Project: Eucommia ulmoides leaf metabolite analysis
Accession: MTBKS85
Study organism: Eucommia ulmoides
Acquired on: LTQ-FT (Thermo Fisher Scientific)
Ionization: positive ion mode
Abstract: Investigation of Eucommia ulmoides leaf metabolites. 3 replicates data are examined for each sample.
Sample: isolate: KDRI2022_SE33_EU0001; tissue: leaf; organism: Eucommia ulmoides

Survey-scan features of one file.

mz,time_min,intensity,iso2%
885.299,14.77,8.6e4,-
712.235,14.81,1.0e5,-
539.171,14.81,7.8e4,-
364.161,14.84,7.9e5,-
305.121,14.84,1.3e5,-
300.165,14.84,8.1e4,-
759.234,14.88,1.5e5,10
754.278,14.88,1.2e5,13
737.251,14.88,8.7e4,9
408.150,14.97,2.7e5,3
798.268,14.97,2.3e5,10
803.223,14.97,2.3e5,10
781.241,14.97,2.2e5,13
373.113,14.97,2.0e5,-
745.220,14.97,1.6e5,11
376.038,14.97,1.2e5,-
378.035,14.97,1.0e5,-
763.231,14.97,9.0e4,-
413.106,15.00,3.0e5,3
305.121,15.06,2.1e5,-
300.166,15.08,1.7e5,-
376.038,15.51,1.1e5,-
376.038,15.68,1.1e5,-
399.126,15.71,1.7e5,-
394.171,15.80,1.5e5,-
609.281,15.88,2.5e5,-
675.225,15.91,1.4e5,-
627.262,15.91,1.1e5,-
325.101,15.95,1.5e5,-
643.178,15.98,1.0e5,-
627.213,16.01,4.4e5,-
679.257,16.01,1.9e5,-
376.038,16.01,1.3e5,-
926.317,16.01,9.7e4,-
610.285,16.01,9.4e4,-
775.261,16.01,9.0e4,-
605.257,16.05,9.5e4,-
1069.390,16.05,8.3e4,-
606.226,16.18,3.1e5,-
303.119,16.25,1.7e7,1
